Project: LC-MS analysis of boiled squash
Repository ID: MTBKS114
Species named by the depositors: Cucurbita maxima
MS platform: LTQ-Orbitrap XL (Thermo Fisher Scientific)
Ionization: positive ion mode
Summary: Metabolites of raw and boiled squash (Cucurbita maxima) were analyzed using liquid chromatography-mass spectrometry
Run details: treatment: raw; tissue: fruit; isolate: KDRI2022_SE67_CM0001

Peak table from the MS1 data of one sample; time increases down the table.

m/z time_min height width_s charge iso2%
127.039 8.86 8.3e5 13 - -
130.086 8.89 2.7e6 17 1 -
145.050 8.89 6.5e5 30 - -
150.058 8.92 4.7e6 20 - -
150.058 9.14 1.2e7 23 - -
133.032 9.22 9.4e5 13 1 4
151.062 9.22 6.5e5 13 1 5
256.081 9.25 1.6e6 18 1 1
308.091 9.27 1.6e7 10 1 4
127.039 9.52 6.9e5 22 - -
230.990 9.58 1.7e6 27 1 7
215.016 9.58 1.0e6 25 1 1
210.061 9.61 7.4e6 25 1 1
162.076 9.64 1.7e6 9 - -
175.024 9.67 2.9e6 25 1 1
193.034 9.67 2.6e6 21 1 1
162.076 9.87 5.5e6 13 1 -
133.032 9.98 1.8e6 9 1 8
291.130 9.98 1.6e6 6 1 -
286.150 9.98 8.3e5 11 1 -
308.091 10.00 1.2e8 6 1 4
190.119 10.00 8.3e6 4 1 -
615.175 10.00 7.6e6 6 1 -
344.134 10.00 5.9e6 6 1 -
305.109 10.00 5.3e6 6 1 -
638.172 10.00 2.8e6 6 1 -
331.088 10.00 2.0e6 9 1 -
104.053 10.00 1.6e6 6 - -
418.174 10.00 1.1e6 6 1 -
309.089 10.00 1.0e6 8 - -
169.036 10.00 9.9e5 9 1 -
664.116 10.00 9.3e5 6 1 -
576.207 10.00 9.0e5 6 - -
182.081 10.00 8.5e5 6 1 -
945.256 10.00 8.2e5 6 - -
674.215 10.00 8.0e5 6 - -
968.254 10.00 7.7e5 6 - -
651.218 10.00 7.6e5 6 - -
311.127 10.00 7.3e5 6 1 3
179.049 10.00 7.3e5 6 - -
613.177 10.00 7.2e5 4 - -
606.217 10.00 6.7e5 6 - -
150.058 10.02 2.1e7 8 1 4
306.093 10.02 1.5e6 8 1 -
536.161 10.02 9.4e5 8 1 3
162.076 10.08 1.1e7 8 - -
210.061 10.13 4.4e6 9 - -
175.024 10.16 2.1e6 10 - -
147.029 10.18 6.5e5 8 1 -
210.061 10.24 8.7e6 12 1 1
175.024 10.24 3.9e6 10 1 1
193.034 10.24 3.5e6 12 1 1
230.990 10.24 1.6e6 17 1 7
215.016 10.24 1.2e6 17 1 2
314.144 10.33 1.0e6 18 1 2
127.039 10.35 6.8e5 8 - -
162.076 10.43 1.8e7 8 1 1
116.071 10.49 1.3e6 11 1 -
207.134 10.49 1.0e6 16 1 -
323.145 10.49 8.3e5 13 1 1
163.079 10.51 1.1e6 9 1 -
130.050 10.54 1.1e7 6 1 -
131.053 10.54 6.7e5 10 - -
256.129 10.59 9.2e5 14 1 -
130.050 10.62 1.4e7 13 1 -
259.092 10.64 1.7e6 16 1 12
130.050 10.72 1.2e7 11 - -
195.088 10.72 1.4e6 166 - -
130.050 10.86 6.9e6 8 - -
131.053 11.16 9.1e5 5 1 -
130.050 11.19 1.8e7 10 1 1
259.092 11.21 4.0e6 13 1 -
131.053 11.21 1.1e6 6 1 -
130.050 11.24 2.2e7 6 1 1
130.050 11.27 1.9e7 10 1 1
131.053 11.27 1.2e6 10 1 -
332.134 11.38 3.8e6 11 1 1
226.128 11.48 8.0e5 12 1 -
314.144 11.48 7.5e5 13 1 -
145.050 11.48 6.8e5 7 - -
307.083 11.62 1.9e7 8 2 -
613.159 11.62 2.9e6 8 1 8
308.081 11.62 1.6e6 8 2 -
204.134 11.85 2.1e6 8 1 -
229.155 11.93 8.2e5 45 1 -
133.105 11.98 2.6e6 5 - -
304.139 12.01 4.4e6 8 1 1
132.102 12.06 5.2e7 8 - -
176.055 12.06 1.0e6 11 1 -
182.081 12.11 1.8e7 6 1 -
133.105 12.13 8.2e6 9 - -
165.055 12.13 2.1e6 7 1 -
132.102 12.21 1.6e8 9 1 -
133.105 12.21 1.1e7 6 1 -
132.102 12.25 8.9e7 7 1 1
390.187 12.25 1.5e6 9 1 -
241.154 12.30 1.5e6 32 1 1
176.092 12.30 9.6e5 6 - -
415.171 12.30 7.9e5 6 1 -
182.081 12.33 4.9e7 15 1 1
165.055 12.35 5.1e6 8 1 -
440.166 12.38 6.3e6 9 1 2
136.076 12.38 1.8e6 6 1 -
357.165 12.38 9.7e5 9 1 -
259.092 12.45 8.5e6 19 1 1
517.177 12.45 7.6e5 13 1 2
176.092 12.50 3.3e6 12 1 -
674.226 12.52 3.6e6 11 1 5
307.186 12.52 1.0e6 9 1 -
132.102 12.55 1.3e8 9 1 1
268.104 12.55 1.5e6 7 1 -
133.105 12.57 1.1e7 7 1 -
390.187 12.57 3.6e6 11 1 1
132.102 12.60 1.7e8 11 1 -
382.207 12.60 7.8e5 12 1 12
384.222 12.62 1.3e7 12 1 1
416.141 12.64 6.9e7 14 1 2
133.105 12.64 9.1e6 6 1 -
831.275 12.64 5.0e6 6 1 7
132.102 12.69 4.8e7 6 - -
145.049 12.69 1.1e6 7 - -
253.128 12.72 1.1e7 8 1 1
270.155 12.72 8.1e6 8 1 1
505.249 12.72 4.7e6 6 1 -
275.110 12.72 2.5e6 8 1 -
298.186 12.72 1.6e6 8 1 -
291.084 12.72 1.3e6 8 1 6
237.087 12.72 6.9e5 9 1 -
284.099 12.82 2.4e6 10 1 -
358.171 12.82 1.3e6 10 1 -
258.145 12.93 9.6e5 10 1 -
253.128 12.99 1.5e7 11 1 1
505.249 12.99 7.2e6 6 1 4
275.110 12.99 3.0e6 11 - -
298.186 12.99 1.9e6 11 1 1
291.084 12.99 1.3e6 10 1 6
145.050 12.99 1.2e6 25 1 -
163.060 12.99 1.1e6 11 1 -
400.146 13.04 3.0e6 8 1 -
132.102 13.04 2.9e6 10 - -
237.087 13.18 9.5e5 8 1 -
270.155 13.21 9.8e6 10 1 1
505.249 13.21 5.8e6 8 1 3
527.231 13.21 6.6e5 10 1 3
132.102 13.32 2.1e6 19 - -
132.102 13.38 1.8e6 9 - -
348.129 13.38 6.7e5 12 1 -
195.088 13.41 1.3e6 39 - -
372.186 13.55 1.2e6 9 1 -
385.170 13.61 9.3e5 12 1 2
439.123 13.73 2.4e6 12 1 2
474.160 13.73 2.4e6 12 1 3
132.102 13.73 1.4e6 30 - -
457.134 13.73 1.3e6 12 1 2
421.113 13.73 1.2e6 12 1 -
107.049 13.76 1.3e6 5 - -
304.139 13.85 1.5e6 10 1 1
107.049 13.90 1.2e6 5 1 -
298.114 13.90 7.4e5 10 1 4
358.171 14.02 8.6e5 11 1 2
253.118 14.22 3.9e6 10 1 1
171.149 14.22 6.5e5 10 - -
430.170 14.25 3.8e6 10 1 2
395.133 14.25 3.2e6 10 1 1
399.186 14.25 1.9e6 8 1 2
237.133 14.25 7.4e5 8 1 -
372.186 14.48 4.1e6 8 1 1
564.228 14.50 1.4e6 6 1 4
210.076 14.56 1.7e7 8 1 1
628.260 14.56 6.7e5 8 1 6
367.150 14.61 8.7e5 8 1 -
195.088 14.72 1.3e6 119 - -
171.149 14.72 6.6e5 46 1 -
120.081 14.86 2.9e6 5 - -
520.239 14.91 1.3e6 6 1 -
166.086 14.94 1.5e8 9 1 -
167.089 14.94 1.5e7 11 1 -
120.081 14.94 1.2e7 9 1 -
547.249 14.94 5.3e6 6 1 4
382.170 14.94 3.0e6 8 1 1
404.152 14.96 1.2e6 8 1 -
166.090 14.96 1.0e6 8 1 56
166.083 14.96 1.0e6 9 - -
166.086 15.02 3.7e7 13 1 -
384.115 15.12 7.1e5 8 1 -
220.118 15.42 1.3e7 8 1 1
242.100 15.42 7.4e5 10 1 -
461.210 15.42 6.6e5 8 1 -
464.176 15.42 6.5e5 10 1 -
428.141 15.62 4.1e6 8 1 1
267.134 15.82 2.0e6 7 1 1
171.149 15.84 6.8e5 25 - -
195.088 16.26 1.3e6 57 - -
171.149 16.26 6.7e5 56 - -
423.128 16.29 7.1e5 9 1 -
474.173 16.40 3.8e6 8 1 2
370.171 16.40 2.4e6 6 1 1
335.133 16.40 1.5e6 8 1 2
386.202 16.48 4.2e6 8 1 1
298.097 16.62 1.5e6 7 1 4
195.088 16.62 1.3e6 17 - -
490.210 16.62 7.0e5 7 1 5
413.141 16.68 1.1e6 7 1 -
379.138 16.68 9.4e5 8 1 -
414.176 16.68 8.7e5 8 1 -
448.194 16.76 2.4e6 7 1 2
386.202 17.00 9.7e5 8 1 -
133.065 17.05 2.4e6 8 1 -
188.071 17.19 2.5e6 5 - -
205.097 17.26 7.4e7 9 1 1
188.070 17.26 1.3e7 7 1 1
409.187 17.26 1.9e6 6 1 -
601.260 17.26 9.7e5 7 1 -
623.244 17.29 6.6e5 7 1 -
649.297 17.33 1.7e6 7 1 6
265.143 17.36 2.6e6 8 1 -
462.233 17.36 1.0e6 8 1 -
427.196 17.36 7.2e5 8 1 -
607.250 17.41 1.3e6 12 1 5
420.186 17.44 1.1e7 8 1 2
107.049 17.44 3.9e6 8 - -
425.142 17.44 1.0e6 9 1 1
209.154 17.49 7.4e5 8 1 -
403.196 17.55 4.0e6 8 1 1
223.133 17.57 1.1e6 8 1 -
204.087 17.69 1.1e6 11 1 1
342.176 17.83 3.4e6 7 1 1
398.202 17.83 1.5e6 16 1 2
163.097 17.83 7.9e5 5 1 -
325.149 17.83 7.0e5 9 1 -
237.123 17.86 8.0e5 9 1 -
375.144 17.89 1.7e6 9 1 -
393.154 17.89 1.3e6 9 1 -
821.323 17.89 1.1e6 7 1 11
367.211 17.89 8.2e5 7 1 -
456.172 17.98 9.1e5 9 1 -
562.286 18.13 7.2e5 7 1 -
674.302 18.16 9.3e5 7 1 6
312.165 18.19 1.2e6 10 1 -
333.206 18.22 6.7e5 9 1 -
351.216 18.24 2.5e6 9 1 3
548.306 18.24 1.6e6 9 1 5
420.186 18.62 7.8e6 8 1 2
822.339 18.62 7.3e5 8 1 9
425.142 18.62 6.8e5 8 1 3
401.180 18.68 6.5e5 8 1 -
171.149 18.73 6.7e5 33 - -
195.088 18.79 1.4e6 149 - -
261.087 18.85 2.2e6 9 1 -
133.065 18.87 1.9e6 7 1 -
355.171 19.20 8.9e5 9 1 -
132.102 19.20 6.5e5 11 1 -
434.202 19.36 6.8e6 8 1 2
107.049 19.36 2.3e6 5 1 -
400.217 19.36 2.2e6 8 1 1
439.157 19.36 8.9e5 8 1 1
209.154 19.48 7.2e5 9 1 -
613.270 19.50 8.6e5 7 1 5
505.181 19.50 6.8e5 7 1 -
171.149 19.50 6.7e5 69 - -
691.317 19.53 9.6e5 9 1 7
367.211 19.56 8.5e5 7 1 -
675.322 19.74 1.0e6 8 1 8
400.217 19.74 9.1e5 8 1 -
692.349 19.74 6.7e5 8 1 6
778.331 19.76 9.4e6 8 1 9
387.201 19.82 1.2e7 8 1 2
207.138 19.82 3.7e6 8 1 1
225.148 19.82 1.3e6 8 1 -
369.191 19.82 1.2e6 10 1 1
409.183 19.85 9.6e5 8 1 1
195.088 19.96 1.4e6 224 - -
662.302 20.08 8.3e5 9 1 6
486.215 20.08 7.4e5 9 1 -
645.275 20.11 7.4e5 9 1 7
575.233 20.14 2.7e6 8 1 5
413.180 20.14 8.0e5 8 1 -
805.313 20.19 7.4e5 7 1 10
822.339 20.19 7.1e5 7 1 9
412.217 20.51 2.9e6 8 1 2
741.224 20.68 2.4e6 9 1 9
771.234 20.80 7.4e6 10 1 11
349.201 20.82 1.1e6 8 1 -
546.291 20.82 7.3e5 8 1 4
690.297 20.96 8.9e5 8 1 7
383.206 21.04 9.4e6 8 1 2
408.223 21.15 6.5e5 7 1 -
387.201 21.18 2.6e6 9 1 1
225.148 21.18 7.1e5 7 1 -
473.202 21.39 2.0e6 9 1 2
422.202 21.42 1.8e6 7 1 2
225.112 21.42 1.2e6 7 1 -
470.220 21.56 2.9e6 8 1 4
385.185 21.64 4.6e6 9 1 1
223.133 21.64 3.0e6 7 1 1
407.167 21.64 6.5e5 10 1 -
410.202 21.73 9.4e5 12 1 -
689.279 21.81 8.2e5 7 1 7
188.128 21.81 8.0e5 9 1 -
503.191 21.81 7.5e5 9 1 -
667.297 21.81 7.3e5 7 1 6
469.181 21.87 2.1e6 9 1 2
486.208 21.87 8.4e5 9 1 -
675.322 21.99 2.1e6 11 1 8
657.312 21.99 1.4e6 11 1 7
692.349 21.99 1.4e6 12 1 8
443.170 21.99 1.3e6 7 1 2
351.216 22.02 2.0e6 9 1 2
513.269 22.02 1.9e6 9 1 4
530.296 22.02 1.3e6 9 1 3
333.206 22.02 9.9e5 9 1 -
305.211 22.02 8.8e5 9 1 -
667.297 22.11 7.0e5 7 1 7
544.275 22.17 1.3e6 9 1 3
209.154 22.28 7.9e6 10 1 1
406.243 22.28 5.3e6 10 1 2
411.199 22.28 9.4e5 10 1 -
171.149 22.36 6.5e5 74 - -
432.186 22.55 6.0e6 10 1 2
397.149 22.55 4.3e6 8 1 1
307.102 22.55 1.7e6 10 1 2
437.142 22.55 1.1e6 8 1 -
689.279 22.61 2.4e6 13 1 7
667.297 22.63 1.1e7 9 1 8
404.228 22.68 1.2e6 8 1 -
625.176 22.74 1.6e6 8 1 6
449.178 22.87 1.2e6 8 1 2
247.133 22.87 8.9e5 8 1 -
371.206 23.04 1.8e6 12 1 1
195.088 23.07 1.2e6 19 - -
667.297 23.19 8.8e5 9 1 7
412.217 23.30 8.4e5 9 1 -
377.180 23.30 7.4e5 9 1 -
448.217 23.33 2.5e6 9 1 2
233.117 23.33 2.0e6 9 1 -
251.128 23.33 1.9e6 9 1 -
269.138 23.33 1.7e6 9 1 -
431.191 23.33 8.1e5 9 1 -
667.297 23.48 9.3e5 9 1 7
195.088 23.62 1.3e6 46 - -
499.181 23.62 6.9e5 9 1 3
450.233 23.65 6.7e5 9 1 -
241.203 23.71 7.9e5 8 2 -
492.244 23.76 4.0e6 10 1 3
209.154 23.76 3.7e6 10 1 1
497.199 23.76 1.2e6 10 1 2
665.282 23.82 3.2e6 8 1 8
257.175 23.82 9.0e5 8 1 -
388.160 23.96 7.4e5 9 1 -
667.297 23.99 8.8e5 8 1 7
446.202 24.07 2.8e6 8 1 2
411.165 24.07 1.5e6 10 1 -
451.157 24.07 8.7e5 10 1 -
667.297 24.27 1.2e6 9 1 7
195.088 24.44 1.2e6 81 - -
457.207 24.53 3.4e6 12 1 3
440.249 24.61 2.9e6 8 1 2
102.091 24.63 2.0e6 6 - -
102.091 24.69 2.7e6 6 - -
455.191 24.69 8.0e5 8 1 -
102.091 24.79 3.5e6 13 1 -
679.297 24.85 6.1e6 8 1 8
701.279 24.85 1.4e6 10 1 7
102.091 24.90 2.8e6 5 - -
102.091 24.98 3.1e6 11 - -
102.091 25.11 3.2e6 6 - -
102.091 25.19 3.2e6 13 - -
442.264 25.37 1.4e6 8 1 -
195.088 25.37 1.1e6 44 - -
102.091 25.40 3.2e6 9 - -
478.228 25.58 9.4e5 8 1 -
102.091 25.61 2.8e6 6 - -
119.082 25.69 7.2e5 11 - -
598.286 25.71 1.3e6 10 1 5
102.091 25.79 2.8e6 19 - -
249.206 25.79 1.4e6 99 1 -
677.282 25.79 1.3e6 8 1 8
102.091 26.05 1.8e6 6 - -
163.133 26.11 9.9e5 13 1 -
102.091 26.19 1.8e6 18 - -
674.302 26.30 2.4e6 8 1 7
477.212 26.30 7.6e5 8 1 -
102.091 26.60 1.6e6 28 - -
207.159 26.89 1.8e6 13 1 1
252.217 26.89 1.4e6 13 1 -
224.186 26.89 1.0e6 12 1 -
102.091 27.06 9.5e5 23 - -
102.091 27.25 7.4e5 56 - -
195.088 28.50 1.2e6 196 - -
195.088 29.62 9.7e5 47 - -
195.088 30.40 9.8e5 344 - -
540.946 33.06 1.0e6 369 3 -
316.284 33.58 2.7e6 8 1 1
540.612 33.89 1.2e6 369 - -
269.080 34.50 7.4e7 12 1 1
291.063 34.50 2.2e6 14 1 1
559.136 34.50 1.8e6 12 1 6
877.354 34.50 1.3e6 18 1 14
537.154 34.50 9.9e5 9 1 7
195.088 36.10 7.6e5 59 - -
